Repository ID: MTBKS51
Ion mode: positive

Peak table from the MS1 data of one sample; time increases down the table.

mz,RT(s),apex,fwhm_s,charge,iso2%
458.380,1058,5.5e1,6,-,-
229.146,1058,5.0e1,6,-,-
416.320,1058,4.6e1,4,-,-
505.443,1058,1.6e2,5,-,-
545.468,1058,1.4e2,3,-,-
675.517,1058,9.4e1,4,-,-
718.716,1058,7.8e1,5,-,-
728.697,1058,7.6e1,12,-,-
744.728,1058,6.9e1,8,-,-
705.704,1058,6.6e1,10,-,-
474.398,1059,1.3e2,12,-,-
655.562,1059,1.1e2,3,-,-
669.586,1059,1.0e2,4,-,-
471.373,1059,8.8e1,13,-,-
705.530,1059,8.0e1,5,-,-
402.296,1059,7.0e1,19,-,-
145.993,1059,5.4e1,4,-,-
707.483,1059,5.1e1,5,-,-
803.622,1059,4.9e1,4,-,-
373.240,1059,4.9e1,3,-,-
459.352,1059,1.3e2,20,-,-
581.479,1059,8.6e1,4,-,-
773.624,1059,6.7e1,4,-,-
575.533,1060,1.6e2,3,-,-
643.565,1060,1.4e2,4,-,-
704.692,1060,1.3e2,7,-,-
446.354,1060,1.2e2,9,-,-
597.622,1060,9.0e1,10,-,-
716.694,1060,8.9e1,5,-,-
428.414,1060,6.1e1,8,-,-
544.481,1060,1.7e2,11,-,-
531.455,1060,1.7e2,4,-,-
596.497,1060,1.4e2,7,-,-
541.447,1060,1.2e2,10,-,-
448.390,1060,1.1e2,6,-,-
514.430,1060,1.0e2,7,-,-
397.353,1060,1.0e2,4,-,-
533.368,1060,9.7e1,5,-,-
719.544,1060,8.0e1,5,-,-
679.697,1060,6.8e1,3,-,-
788.627,1060,6.0e1,2,-,-
525.412,1060,5.7e1,4,-,-
770.634,1060,5.5e1,5,-,-
654.585,1061,1.6e2,12,-,-
672.640,1061,1.4e2,6,-,-
641.551,1061,1.3e2,3,-,-
671.586,1061,1.3e2,5,-,-
689.552,1061,1.1e2,5,-,-
597.609,1061,9.4e1,5,-,-
472.383,1061,7.3e1,5,-,-
760.603,1061,6.6e1,5,-,-
570.599,1061,6.4e1,8,-,-
382.344,1061,4.3e1,4,-,-
585.491,1061,1.7e2,3,-,-
473.378,1061,1.7e2,12,-,-
516.449,1061,1.6e2,15,-,-
443.340,1061,1.4e2,58,-,-
447.362,1061,1.3e2,4,-,-
663.648,1061,1.1e2,3,-,-
711.629,1061,1.0e2,10,-,-
746.577,1061,9.8e1,6,-,-
425.385,1061,9.4e1,5,-,-
484.492,1061,8.0e1,10,-,-
673.525,1061,6.9e1,7,-,-
367.320,1061,6.8e1,9,-,-
409.358,1062,1.3e2,7,-,-
703.558,1062,1.1e2,13,-,-
554.457,1062,8.8e1,3,-,-
708.627,1062,8.3e1,4,-,-
457.353,1062,8.0e1,9,-,-
790.608,1062,7.2e1,10,-,-
716.551,1062,6.1e1,4,-,-
787.633,1062,5.4e1,4,-,-
438.398,1062,1.7e2,10,-,-
476.417,1062,1.5e2,11,-,-
613.540,1062,1.4e2,5,-,-
512.422,1062,1.4e2,4,-,-
641.561,1062,1.4e2,11,-,-
569.476,1062,1.4e2,8,-,-
502.437,1062,1.3e2,14,-,-
486.400,1062,1.1e2,17,-,-
582.487,1062,9.0e1,4,-,-
665.668,1062,8.8e1,7,-,-
455.350,1062,7.5e1,5,-,-
619.595,1063,1.6e2,10,-,-
688.662,1063,1.5e2,12,-,-
700.661,1063,1.3e2,6,-,-
567.464,1063,1.1e2,6,-,-
625.516,1063,9.3e1,3,-,-
651.664,1063,9.1e1,5,-,-
402.303,1063,6.9e1,9,-,-
528.560,1063,5.7e1,4,-,-
481.448,1063,1.6e2,11,-,-
712.635,1063,1.6e2,7,-,-
525.514,1063,1.6e2,11,-,-
527.431,1063,1.5e2,9,-,-
453.415,1063,1.5e2,55,-,-
407.340,1063,1.5e2,28,-,-
422.377,1063,1.1e2,5,-,-
460.381,1063,1.0e2,14,-,-
747.582,1063,9.2e1,9,-,-
322.300,1063,7.7e1,10,-,-
381.329,1063,6.8e1,9,-,-
708.731,1063,6.3e1,3,-,-
428.421,1063,5.8e1,8,-,-
585.500,1064,1.7e2,2,-,-
516.453,1064,1.6e2,5,-,-
623.629,1064,1.3e2,5,-,-
512.414,1064,1.2e2,9,-,-
689.535,1064,1.2e2,4,-,-
610.518,1064,1.0e2,8,-,-
500.414,1064,1.0e2,6,-,-
405.324,1064,9.8e1,18,-,-
555.567,1064,9.4e1,17,-,-
489.345,1064,9.2e1,7,-,-
737.588,1064,9.0e1,6,-,-
391.295,1064,8.6e1,9,-,-
907.728,1064,7.4e1,8,-,-
539.433,1064,7.3e1,5,-,-
432.354,1064,7.3e1,21,-,-
584.614,1064,7.1e1,6,-,-
753.619,1064,6.5e1,7,-,-
678.678,1064,1.6e2,8,-,-
658.518,1064,1.5e2,13,1,-
627.550,1064,1.4e2,7,-,-
449.384,1064,1.3e2,8,-,-
462.404,1064,1.3e2,15,-,-
408.355,1064,1.2e2,4,-,-
645.606,1064,1.1e2,6,-,-
659.622,1064,9.9e1,3,-,-
675.646,1064,9.6e1,6,-,-
456.458,1064,8.4e1,10,-,-
906.732,1064,7.5e1,10,-,-
444.348,1064,7.3e1,12,-,-
732.734,1064,6.1e1,5,-,-
772.620,1064,6.0e1,8,-,-
487.389,1065,1.7e2,61,-,-
467.431,1065,1.4e2,11,-,-
437.386,1065,1.3e2,35,-,-
726.644,1065,1.3e2,7,-,-
429.322,1065,1.3e2,24,-,-
335.282,1065,1.2e2,6,-,-
511.505,1065,1.1e2,4,-,-
434.371,1065,1.1e2,5,-,-
713.618,1065,1.0e2,5,-,-
380.332,1065,9.6e1,14,-,-
705.534,1065,9.5e1,4,-,-
680.598,1065,9.0e1,5,-,-
597.618,1065,8.8e1,5,-,-
583.602,1065,8.8e1,10,-,-
412.386,1065,8.3e1,4,-,-
497.386,1065,7.8e1,6,-,-
406.345,1065,7.6e1,7,-,-
338.344,1065,6.8e1,4,-,-
352.308,1065,6.0e1,5,-,-
513.530,1065,5.4e1,4,-,-
626.664,1065,5.2e1,7,-,-
806.651,1065,5.0e1,3,-,-
567.564,1065,1.7e2,30,-,-
468.449,1065,1.6e2,4,-,-
599.520,1065,1.6e2,9,-,-
513.426,1065,1.5e2,7,-,-
411.365,1065,1.3e2,36,-,-
397.350,1065,1.3e2,32,-,-
459.358,1065,1.3e2,7,-,-
637.645,1065,1.3e2,4,-,-
633.617,1065,1.2e2,4,-,-
703.547,1065,1.2e2,12,-,-
422.370,1065,1.1e2,12,-,-
498.503,1065,1.1e2,10,-,-
675.532,1065,9.1e1,10,-,-
595.478,1065,8.5e1,4,-,-
569.578,1065,8.2e1,3,-,-
511.406,1065,8.0e1,7,-,-
716.704,1065,8.0e1,5,-,-
625.650,1065,7.9e1,4,-,-
471.365,1065,7.6e1,5,-,-
554.442,1065,7.4e1,4,-,-
497.378,1065,7.1e1,5,-,-
760.582,1065,6.3e1,5,-,-
458.373,1065,5.8e1,7,-,-
512.511,1066,1.5e2,4,-,-
671.586,1066,1.4e2,4,-,-
499.406,1066,1.4e2,6,-,-
501.415,1066,1.4e2,21,-,-
692.700,1066,1.2e2,8,-,-
625.526,1066,1.1e2,3,-,-
609.493,1066,9.6e1,4,-,-
470.466,1066,9.4e1,5,-,-
673.635,1066,9.3e1,8,-,-
672.528,1066,7.0e1,4,-,-
336.298,1066,6.6e1,5,-,-
660.508,1066,6.5e1,6,-,-
585.495,1067,1.7e2,2,-,-
451.401,1067,1.6e2,23,-,-
447.368,1067,1.4e2,6,-,-
596.510,1067,1.2e2,5,-,-
702.687,1067,1.1e2,11,1,-
379.305,1067,1.0e2,4,-,-
469.446,1067,9.3e1,4,-,-
